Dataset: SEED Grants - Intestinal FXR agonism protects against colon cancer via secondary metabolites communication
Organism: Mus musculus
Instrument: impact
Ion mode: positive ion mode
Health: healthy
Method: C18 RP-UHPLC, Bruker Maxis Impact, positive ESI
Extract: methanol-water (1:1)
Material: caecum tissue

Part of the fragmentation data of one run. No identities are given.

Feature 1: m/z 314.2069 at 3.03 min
'110.0707': 7 | '149.0597': 13 | '154.0975': 7 | '157.1350': 7 | '167.0827': 6 | '172.1065': 100 | '173.1058': 13 | '189.1066': 7 | '223.0863': 6 | '266.0921': 7 | '269.0927': 7 | '271.1385': 7 | '297.0853': 6 | '314.2033': 84

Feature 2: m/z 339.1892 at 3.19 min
'93.0443': 8 | '121.0420': 40 | '123.0464': 10 | '137.0433': 8 | '139.0495': 100 | '195.0227': 6 | '204.0789': 19 | '223.0742': 24 | '224.0812': 7 | '232.0739': 8 | '250.0831': 8 | '267.0468': 6 | '321.1794': 10 | '339.1855': 11

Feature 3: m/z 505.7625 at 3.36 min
'103.0544': 10 | '120.0805': 100 | '121.0858': 13 | '147.1134': 16 | '199.1080': 23 | '215.1382': 13 | '227.1010': 22 | '240.1339': 9 | '249.1225': 9 | '258.1431': 15 | '267.1490': 20 | '277.1169': 16 | '373.2075': 44 | '374.2157': 8

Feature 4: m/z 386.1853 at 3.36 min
'110.0710': 11 | '114.0581': 12 | '134.0493': 13 | '165.0232': 24 | '182.0483': 93 | '194.0489': 100 | '276.1267': 12 | '290.1416': 30 | '308.1522': 13 | '320.1527': 13 | '332.1495': 25 | '350.1670': 21 | '368.1742': 36 | '386.1855': 99

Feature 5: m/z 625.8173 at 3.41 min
'129.1017': 2 | '187.1455': 6 | '393.9703': 3 | '476.9964': 2 | '477.9887': 4 | '478.9941': 3 | '540.0054': 8 | '541.0084': 10 | '542.0106': 3 | '558.0186': 3 | '559.0195': 2 | '622.0275': 27 | '623.0317': 100 | '624.0339': 20

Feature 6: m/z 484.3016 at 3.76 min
'95.0626': 3 | '110.0721': 18 | '112.0882': 4 | '156.0751': 14 | '183.1023': 9 | '266.1497': 3 | '420.2791': 5 | '437.2899': 3 | '438.2964': 34 | '439.2996': 8 | '440.3032': 10 | '466.2870': 6 | '482.2892': 5 | '484.3012': 100

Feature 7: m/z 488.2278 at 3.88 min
'86.0996': 4 | '156.0747': 7 | '157.0845': 4 | '171.1158': 5 | '173.1317': 4 | '175.1184': 4 | '182.0965': 10 | '183.1030': 100 | '184.1066': 12 | '221.0766': 4 | '231.1386': 4 | '329.2152': 8 | '442.2696': 4 | '485.3078': 5

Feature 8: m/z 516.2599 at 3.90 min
'197.1202': 3 | '208.0980': 3 | '212.1045': 15 | '213.1138': 44 | '214.1263': 4 | '226.1224': 5 | '227.1281': 100 | '228.1341': 9 | '251.1572': 3 | '312.1466': 4 | '346.1301': 3 | '501.2350': 11 | '502.2362': 3 | '516.2589': 51

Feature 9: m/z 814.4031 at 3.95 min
'129.1036': 14 | '173.1287': 100 | '174.1278': 11 | '200.1387': 12 | '201.1233': 38 | '235.1126': 16 | '237.1244': 11 | '245.1302': 15 | '265.1185': 21 | '285.1202': 10 | '613.8198': 11 | '773.3469': 11 | '790.4011': 11 | '799.3864': 11

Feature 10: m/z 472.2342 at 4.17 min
'110.0707': 2 | '147.1158': 4 | '166.0576': 2 | '181.0848': 3 | '182.0943': 10 | '183.1021': 100 | '184.1048': 15 | '243.0845': 2 | '271.1988': 2 | '423.3098': 3 | '429.2401': 2 | '453.2956': 2 | '469.3139': 4 | '470.3176': 2

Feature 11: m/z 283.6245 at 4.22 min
'98.0615': 2 | '107.0220': 2 | '119.0748': 5 | '157.0989': 2 | '165.0657': 2 | '176.0727': 3 | '182.0921': 3 | '183.1124': 4 | '196.1117': 8 | '197.1176': 100 | '198.1209': 24 | '199.1266': 3 | '211.1332': 18 | '214.1212': 3

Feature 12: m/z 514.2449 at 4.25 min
'196.1102': 1 | '197.1181': 12 | '198.1227': 1 | '210.1270': 5 | '211.1334': 100 | '212.1371': 12

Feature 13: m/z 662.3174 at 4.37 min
'136.0702': 6 | '195.0847': 5 | '197.1168': 5 | '209.1360': 4 | '210.1267': 14 | '211.0979': 6 | '211.1335': 100 | '212.1358': 20 | '213.1205': 5 | '217.1376': 5 | '235.1111': 9 | '341.1130': 6 | '644.4283': 4 | '646.3133': 4

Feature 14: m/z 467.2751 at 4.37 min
'121.0372': 7 | '137.0452': 27 | '139.0494': 49 | '147.1163': 5 | '158.1159': 15 | '159.1193': 6 | '182.0973': 7 | '183.1019': 100 | '184.1042': 9 | '211.1332': 12 | '293.2108': 5 | '412.3185': 5 | '449.2660': 9 | '467.2732': 40

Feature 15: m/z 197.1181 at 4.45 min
'79.0576': 10 | '128.0591': 8 | '135.0426': 12 | '144.0459': 12 | '153.0977': 7 | '155.0833': 55 | '156.0865': 14 | '157.0908': 10 | '168.0974': 7 | '179.0926': 7 | '181.0847': 38 | '182.0932': 79 | '183.0972': 24 | '197.1171': 100

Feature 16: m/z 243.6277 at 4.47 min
'146.0604': 4 | '156.0833': 3 | '163.0636': 3 | '166.0703': 4 | '169.0876': 3 | '170.0918': 3 | '171.1006': 2 | '181.0897': 6 | '182.0950': 18 | '183.1013': 100 | '184.1062': 17 | '196.1096': 4 | '197.1175': 32 | '198.1160': 9

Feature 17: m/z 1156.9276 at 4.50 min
'351.2023': 29 | '485.2357': 25 | '485.7295': 32 | '534.7607': 51 | '535.2688': 35 | '591.3077': 95 | '591.8017': 47 | '592.3101': 43 | '640.8446': 100 | '641.3409': 71 | '641.8475': 37 | '697.3869': 73 | '697.8860': 97 | '698.3834': 29

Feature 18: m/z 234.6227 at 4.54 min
'117.0528': 13 | '167.0825': 10 | '168.0845': 9 | '170.0916': 11 | '172.0389': 23 | '174.0499': 12 | '175.0477': 9 | '181.0906': 12 | '183.1034': 100 | '184.1001': 24 | '196.1118': 9 | '197.1179': 77 | '198.1187': 16 | '210.0912': 15

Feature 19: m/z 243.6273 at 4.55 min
'91.0492': 6 | '99.0628': 14 | '116.0496': 5 | '144.0445': 16 | '169.0904': 5 | '172.0389': 23 | '181.0887': 8 | '182.0944': 20 | '183.1022': 94 | '184.1062': 17 | '196.1108': 8 | '197.1179': 100 | '198.1215': 18 | '200.1041': 13

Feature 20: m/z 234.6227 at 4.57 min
'116.0474': 21 | '134.0579': 8 | '144.0435': 19 | '155.0806': 8 | '166.0739': 8 | '172.0343': 23 | '174.0587': 10 | '181.0884': 8 | '182.0960': 53 | '183.0996': 100 | '184.1087': 25 | '196.1096': 14 | '197.1182': 78 | '198.1191': 15

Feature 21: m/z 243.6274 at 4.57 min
'99.0626': 6 | '116.0488': 4 | '144.0445': 5 | '155.0834': 6 | '166.0757': 4 | '172.0383': 16 | '181.0866': 8 | '182.0947': 18 | '183.1025': 100 | '184.1045': 11 | '196.1096': 10 | '197.1177': 83 | '198.1217': 16 | '200.1079': 7

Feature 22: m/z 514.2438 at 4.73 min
'179.0946': 1 | '182.0955': 5 | '183.1019': 33 | '184.0860': 10 | '185.0886': 2 | '197.1197': 1 | '211.1342': 5 | '212.1381': 1 | '224.1067': 8 | '225.1126': 100 | '226.1157': 13 | '227.1171': 1

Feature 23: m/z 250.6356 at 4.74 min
'108.0831': 3 | '118.0610': 3 | '129.0601': 5 | '148.0776': 4 | '149.0807': 3 | '163.0697': 4 | '181.0961': 4 | '182.0950': 4 | '195.1015': 3 | '196.1107': 13 | '197.0532': 3 | '197.1186': 100 | '198.1198': 19 | '211.1338': 9

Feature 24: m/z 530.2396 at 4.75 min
'173.1270': 1 | '182.0952': 6 | '183.1019': 31 | '184.0878': 9 | '188.0691': 1 | '196.1073': 1 | '197.1155': 12 | '211.0967': 1 | '224.1078': 5 | '225.1123': 100 | '226.1148': 16 | '227.1277': 1 | '241.1099': 3 | '528.3146': 1

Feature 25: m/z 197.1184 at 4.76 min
'129.0710': 3 | '152.0609': 4 | '153.0692': 10 | '154.0783': 10 | '155.0833': 65 | '156.0882': 9 | '166.0770': 6 | '167.0816': 5 | '168.0943': 6 | '181.0865': 23 | '182.0931': 51 | '183.0992': 10 | '195.1015': 8 | '197.1178': 100

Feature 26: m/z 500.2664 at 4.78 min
'196.1127': 3 | '197.1188': 13 | '198.1226': 2 | '210.1279': 4 | '211.0988': 4 | '211.1344': 100 | '212.1376': 17 | '213.1415': 1 | '500.2660': 6

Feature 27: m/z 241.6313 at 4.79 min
'98.0563': 18 | '106.0708': 20 | '142.0685': 5 | '155.0774': 6 | '166.0769': 10 | '169.0925': 7 | '172.0368': 6 | '183.1046': 22 | '184.1146': 6 | '196.1124': 18 | '197.1176': 100 | '198.1239': 18 | '211.1336': 28 | '212.1351': 6

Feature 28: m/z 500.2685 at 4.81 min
'196.1126': 11 | '197.1193': 37 | '198.1226': 6 | '210.1285': 14 | '211.1356': 100 | '212.1383': 35 | '213.1416': 2 | '485.2448': 1 | '500.2680': 10

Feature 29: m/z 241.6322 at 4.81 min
'98.0561': 7 | '120.0464': 4 | '167.0852': 4 | '172.0418': 5 | '188.0382': 4 | '195.1023': 4 | '196.1107': 17 | '197.1191': 100 | '198.1222': 12 | '210.1298': 4 | '211.1342': 16 | '212.1363': 4 | '214.1237': 7 | '215.1293': 4

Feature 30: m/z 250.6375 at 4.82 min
'98.0566': 25 | '99.0619': 4 | '106.0721': 14 | '166.0775': 4 | '172.0414': 4 | '182.0962': 3 | '183.1038': 3 | '196.1128': 13 | '197.1191': 100 | '198.1227': 15 | '210.1283': 3 | '211.1351': 25 | '212.1402': 5 | '214.1216': 5
